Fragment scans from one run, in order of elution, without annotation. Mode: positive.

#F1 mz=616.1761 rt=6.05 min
339.2041/2.6 401.2134/2.8 423.1917/3.6 441.2008/4.5 451.1570/2.9 557.1628/39.2 558.1639/27.0 559.1729/2.5 614.1797/6.4 616.1766/100.0

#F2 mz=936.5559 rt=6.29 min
216.0681/10.9 299.2580/11.1 325.2735/100.0 326.2762/26.2 405.2386/7.2 448.2841/18.4 449.2857/6.1 466.2919/58.8 467.2965/17.5 515.2373/6.4

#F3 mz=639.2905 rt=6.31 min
98.9842/5.0 155.0106/16.7 211.0383/6.1 229.0476/7.3 234.9772/3.7 247.0569/4.3 291.0022/4.4 311.2578/8.2 313.2736/100.0 314.2763/28.6

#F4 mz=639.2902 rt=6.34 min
98.9843/5.6 155.0111/18.9 229.0470/5.0 234.9767/4.3 239.2378/4.5 247.0560/7.1 313.2735/100.0 314.2778/21.4 315.2777/4.1 353.2290/7.6

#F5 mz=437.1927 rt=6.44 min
98.9219/12.5 98.9842/12.0 110.0692/20.0 111.1186/13.2 158.0912/15.9 181.1143/16.1 291.0476/11.1 326.1549/12.6 422.3330/18.3 437.1897/100.0

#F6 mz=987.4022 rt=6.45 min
331.0011/17.6 369.1757/15.4 441.2062/13.8 519.2731/15.4 541.2489/20.4 591.2682/17.6 630.3232/14.0 706.2300/15.8 955.9124/14.6 987.3986/100.0

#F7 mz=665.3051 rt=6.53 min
155.0101/18.7 173.0219/9.4 234.9766/4.2 247.0598/4.8 247.2426/3.7 291.0017/4.7 339.2888/100.0 340.2924/23.8 341.2936/4.0 475.2819/4.8

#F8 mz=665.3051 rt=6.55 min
98.9850/4.2 155.0098/18.7 173.0197/8.7 211.0366/7.5 229.0483/8.0 234.9779/6.2 339.2886/100.0 340.2899/24.1 341.2939/6.7 475.2745/3.6

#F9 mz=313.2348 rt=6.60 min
81.0693/8.6 85.0674/8.5 86.1009/9.2 105.0345/9.8 133.0623/8.3 187.8841/9.3 226.1110/8.2 244.1830/8.2 278.0823/9.3 313.2330/100.0

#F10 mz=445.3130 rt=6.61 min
93.0721/10.2 115.0395/10.8 134.9808/15.2 164.0912/15.0 192.9723/11.6 275.1068/10.8 277.1877/12.5 311.2597/21.1 312.2731/10.4 445.3120/100.0

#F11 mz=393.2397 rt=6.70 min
109.1024/7.8 112.9992/100.0 149.0240/8.2 150.0239/9.2 152.0697/11.6 165.1087/5.5 169.0254/96.9 170.0276/10.6 333.1949/6.1 391.2134/5.7

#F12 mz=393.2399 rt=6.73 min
109.1038/10.2 113.0005/100.0 115.0048/7.1 149.0238/11.5 151.0054/8.1 169.0264/89.3 170.0320/13.2 195.0822/9.9 228.9806/12.8 334.2060/7.0

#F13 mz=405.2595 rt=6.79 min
95.0858/6.0 133.0648/18.0 134.0720/14.0 148.0522/6.3 227.1392/6.9 247.1710/5.9 301.0791/5.7 387.3331/5.7 402.3614/5.9 405.2593/100.0

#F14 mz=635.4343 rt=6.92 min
85.0656/2.1 90.0631/2.3 114.0588/2.2 164.9173/2.6 176.9956/2.3 211.1444/2.1 311.2561/5.8 313.2703/4.6 337.1128/2.4 635.4352/100.0

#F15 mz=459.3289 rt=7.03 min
107.9648/3.9 111.0788/4.6 120.0694/3.7 123.0830/4.0 125.1046/4.2 325.2772/4.0 385.2076/3.8 415.1850/4.3 435.2291/4.7 459.3291/100.0

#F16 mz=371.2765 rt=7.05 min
97.1036/4.6 164.0276/4.1 167.0710/4.0 184.1915/3.8 248.1437/4.3 263.2379/4.1 283.2627/4.2 325.2151/4.0 328.2319/19.5 371.2766/100.0

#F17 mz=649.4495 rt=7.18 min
133.0839/1.9 238.9456/2.1 256.9618/2.2 269.0456/2.1 299.2537/2.6 325.2763/3.2 349.0034/2.0 361.2798/3.2 647.2514/2.7 649.4490/100.0

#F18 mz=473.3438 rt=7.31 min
173.1335/24.2 191.1844/6.8 236.1637/6.7 241.1825/7.4 249.0683/6.7 255.2056/9.8 304.1530/9.2 416.2778/11.8 440.6681/7.9 473.3428/100.0

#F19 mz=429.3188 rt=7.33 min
98.9813/7.1 103.0527/8.0 113.0041/7.5 115.0886/7.4 130.0687/10.0 311.2955/18.3 324.3260/11.7 325.3270/8.8 337.1777/13.8 429.3172/100.0

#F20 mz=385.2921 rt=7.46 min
83.0899/3.6 143.0856/4.1 150.9664/3.5 174.9627/3.3 287.1917/5.5 317.2001/4.4 324.3185/4.2 383.3105/3.8 383.4039/3.5 385.2918/100.0

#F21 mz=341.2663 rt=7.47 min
84.0785/13.9 97.0037/14.3 105.0346/12.5 109.0665/12.3 109.1060/13.9 136.0761/12.9 143.0000/12.1 145.0947/12.7 245.1845/12.3 341.2647/100.0

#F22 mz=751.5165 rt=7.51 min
133.0885/3.7 208.9638/2.6 343.2241/3.5 364.1936/3.0 381.1731/3.0 386.2622/3.4 453.1795/2.9 453.2671/3.4 510.2166/2.8 751.5164/100.0

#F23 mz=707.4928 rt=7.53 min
88.0410/1.7 147.1273/1.5 343.2197/1.6 350.2726/1.4 375.2683/2.0 490.3306/1.7 523.4639/3.4 533.4541/1.8 563.5150/1.5 707.4929/100.0

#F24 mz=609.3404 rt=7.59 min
87.0479/1.8 285.2415/2.4 291.2316/2.1 293.2083/3.6 305.2079/2.1 321.2426/2.4 327.2295/12.0 328.2310/6.1 339.2507/2.1 609.3405/100.0

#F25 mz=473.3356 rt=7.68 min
104.0516/25.7 104.0661/14.3 116.0705/100.0 120.0803/21.3 138.0540/14.4 296.1471/12.6 298.0726/10.8 376.2830/48.6 377.2833/22.3 473.3380/49.6

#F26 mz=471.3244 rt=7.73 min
116.0719/100.0 117.0697/9.8 120.0797/68.2 148.0597/10.3 155.0282/10.2 155.0901/11.5 303.1664/15.6 305.1806/10.2 327.2264/12.1 469.7758/10.7

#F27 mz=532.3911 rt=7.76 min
117.0933/32.4 128.0839/24.1 156.9622/23.6 162.1014/25.2 175.1342/32.2 233.1720/35.7 359.2061/24.4 383.2406/29.8 530.3517/27.3 532.3905/100.0

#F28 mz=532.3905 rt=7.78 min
99.0824/48.9 176.0769/41.2 285.1726/36.5 292.3114/35.6 303.2288/40.3 323.2179/36.5 327.2245/38.2 343.2252/38.2 418.2382/36.9 532.3914/100.0

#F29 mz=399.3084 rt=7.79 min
94.0780/14.4 126.0539/14.2 138.0553/13.6 144.0814/20.0 311.2998/13.8 345.1714/13.8 361.2717/13.0 364.0085/16.3 365.7855/17.4 399.3083/100.0

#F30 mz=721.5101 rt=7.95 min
97.1000/17.0 129.1007/16.6 386.2514/18.7 415.2231/20.8 437.1976/17.0 475.3542/49.3 531.3117/16.8 536.4767/17.6 577.5164/17.2 721.5067/100.0

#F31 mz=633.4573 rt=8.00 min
315.2101/4.5 321.2502/3.6 327.2322/12.2 329.2392/3.8 337.2339/3.2 351.2564/9.1 352.2523/3.8 355.2257/3.9 497.3448/5.1 633.4572/100.0

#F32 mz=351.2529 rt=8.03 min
131.0016/50.4 170.9964/77.8 174.9908/46.0 181.0547/42.5 184.9869/38.2 185.0128/53.4 199.0289/53.4 203.0251/43.2 305.2462/61.1 351.2507/100.0

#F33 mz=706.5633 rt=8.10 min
305.2454/6.3 349.2730/2.4 351.2522/63.2 352.2562/14.7 353.2653/5.0 378.3003/100.0 379.3021/24.0 380.3055/2.3 412.2837/1.8 563.5042/2.5

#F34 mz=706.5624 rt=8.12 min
184.9524/7.1 351.2513/57.4 352.2537/11.5 378.2994/100.0 379.3032/19.9 380.3067/8.6 523.4740/13.3 524.4778/7.9 563.5043/30.4 564.5106/16.7

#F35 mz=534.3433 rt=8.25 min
251.0491/29.5 252.0534/8.7 307.1119/68.8 308.1153/14.8 363.1755/100.0 364.1775/31.5 419.2368/27.8 422.2180/18.9 497.2851/42.8 534.3447/88.4

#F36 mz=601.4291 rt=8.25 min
115.0756/31.3 117.0899/33.2 163.1115/34.7 267.1252/68.6 323.1886/100.0 371.2442/34.4 389.2536/46.1 415.1734/40.5 447.2938/49.8 505.3417/39.3

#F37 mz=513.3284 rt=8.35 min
135.1191/12.0 154.0633/14.6 173.1319/10.3 181.0855/13.4 195.1042/13.1 197.0847/100.0 231.1041/10.7 235.1015/8.2 237.1147/13.3 263.1315/11.8

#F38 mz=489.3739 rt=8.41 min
138.0546/27.8 147.0863/2.8 211.1537/3.8 250.2315/2.4 351.2590/2.4 363.1773/2.4 392.3190/43.9 393.3253/13.6 487.3529/2.7 489.3742/100.0

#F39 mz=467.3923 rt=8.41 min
86.0996/14.2 116.0728/100.0 117.0751/11.4 153.0224/3.7 164.1118/3.4 166.1271/4.2 256.2638/3.6 324.3367/7.9 352.3277/5.4 400.6593/3.8

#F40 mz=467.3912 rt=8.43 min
86.0980/18.0 116.0728/100.0 116.0940/10.1 117.0770/16.7 140.0685/13.3 185.0130/16.2 191.1492/9.8 203.0264/8.8 324.3340/9.7 343.1962/10.1

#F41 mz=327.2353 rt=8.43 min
91.0567/9.2 113.1434/8.1 114.0480/8.9 149.0601/7.5 149.1353/10.3 163.0695/7.1 203.1861/9.2 271.2610/8.3 325.2105/10.9 327.2346/100.0

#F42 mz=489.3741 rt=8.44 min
138.0555/50.4 237.1504/14.0 300.1605/21.3 307.1260/13.2 312.0540/12.3 327.2405/21.9 341.7946/12.8 392.3207/45.9 464.3059/12.3 489.3732/100.0

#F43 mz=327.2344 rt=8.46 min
114.0417/15.2 137.0703/8.5 140.9937/8.5 143.0000/8.9 167.0175/10.6 167.1536/8.1 189.0144/8.6 211.0036/8.3 325.2176/9.6 327.2324/100.0

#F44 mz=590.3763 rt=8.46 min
189.1293/17.0 207.1451/19.9 262.1504/19.4 280.1554/28.1 354.2311/19.0 478.2473/17.4 528.3336/17.1 530.3528/50.5 588.3593/31.1 590.3757/100.0

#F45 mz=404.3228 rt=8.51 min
95.0869/3.0 103.0554/7.1 107.0506/2.4 120.0831/100.0 121.0861/10.2 131.0503/5.9 149.0620/6.2 166.0896/32.1 167.0901/3.6 360.3181/4.6

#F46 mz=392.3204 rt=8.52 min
109.0662/11.8 116.9748/20.3 131.0033/10.8 149.0275/19.4 173.0138/20.8 174.9926/12.9 185.0124/12.0 189.0087/19.6 331.1849/9.7 392.3211/100.0

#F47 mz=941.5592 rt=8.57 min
245.0791/73.6 587.3574/100.0 593.2675/68.2 615.2484/63.3 622.8817/61.8 623.3807/48.9 771.4828/45.7 771.9891/47.9 799.3761/44.9 863.4833/44.3

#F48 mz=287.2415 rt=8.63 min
121.1047/20.6 131.0868/19.4 147.1181/24.1 157.1018/20.3 159.1194/18.8 161.1344/23.5 185.1341/29.7 213.1689/21.4 285.2250/19.8 287.2406/100.0

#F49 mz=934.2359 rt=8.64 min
136.0776/41.7 169.0997/55.1 244.0974/39.5 245.0827/47.5 262.1078/55.0 537.8272/31.2 538.3280/31.0 593.2657/100.0 622.8820/49.5 771.4887/36.2

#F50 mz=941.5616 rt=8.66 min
537.8277/67.9 538.3295/64.4 587.8643/54.9 593.2657/74.1 615.2487/100.0 622.8845/73.1 623.3839/64.2 679.4292/57.2 679.9327/57.0 728.3367/59.5

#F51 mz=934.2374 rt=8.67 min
136.0781/37.0 245.0816/38.8 262.1096/34.6 537.8251/32.4 593.2681/100.0 622.8834/27.1 623.3825/31.1 706.3524/30.6 735.9640/29.9 771.4865/33.1

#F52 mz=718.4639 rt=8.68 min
81.0728/11.1 486.2849/10.4 546.3115/29.6 547.3151/10.4 576.5140/9.8 577.5359/15.1 658.4381/21.3 659.4434/12.9 716.4619/12.1 718.4644/100.0

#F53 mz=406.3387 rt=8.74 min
91.0601/9.0 99.1219/7.9 120.0821/19.7 161.1419/8.7 189.0454/8.0 230.9451/8.7 360.2068/9.0 360.3305/100.0 361.3357/16.8 406.3355/54.9

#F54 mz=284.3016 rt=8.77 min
95.0911/7.5 102.0935/10.8 109.1010/4.9 116.1131/6.0 130.1260/5.7 131.0896/7.2 135.1203/11.3 145.1022/5.0 157.1065/5.1 284.3020/100.0

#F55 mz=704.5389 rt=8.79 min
95.0882/7.4 120.9686/7.3 135.1203/8.1 164.0119/9.4 538.5020/8.1 560.4835/7.2 563.5145/100.0 564.5206/36.7 565.5239/18.2 658.4673/7.9

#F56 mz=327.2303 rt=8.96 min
81.0733/9.2 107.0812/8.0 124.0869/7.3 171.1223/7.8 196.0645/8.0 233.9007/9.1 238.0699/8.1 284.2976/11.8 325.2155/14.6 327.2316/100.0

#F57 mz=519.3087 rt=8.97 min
104.0707/6.0 174.1047/5.7 175.0791/5.8 345.1678/8.0 401.2249/15.9 402.2283/7.5 457.2939/7.2 479.2676/43.5 480.2773/16.6 519.3120/100.0

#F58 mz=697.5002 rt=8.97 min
99.0807/35.2 117.0921/66.1 120.9666/34.8 164.0089/100.0 175.1327/56.5 447.2930/41.2 537.4928/81.0 559.4717/75.0 560.4719/35.2 657.4505/50.8

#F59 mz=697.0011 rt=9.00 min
164.0100/85.2 175.1311/49.0 239.2363/46.6 299.2630/40.4 389.2537/43.5 447.2973/100.0 505.3457/41.7 537.4894/43.8 559.4728/68.6 657.4561/63.1

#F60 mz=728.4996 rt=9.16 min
115.0740/5.0 120.9668/9.6 157.0995/6.0 164.0098/5.3 175.1315/11.3 313.2010/8.7 447.2895/8.5 589.5224/14.5 726.5067/7.1 728.4998/100.0

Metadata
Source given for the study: environmental samples
Acquired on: maXis
Study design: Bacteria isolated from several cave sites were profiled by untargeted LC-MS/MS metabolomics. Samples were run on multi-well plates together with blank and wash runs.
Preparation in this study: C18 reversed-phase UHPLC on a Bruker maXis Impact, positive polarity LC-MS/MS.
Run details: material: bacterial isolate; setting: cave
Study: Cave Bacteria Metabolic Profiling
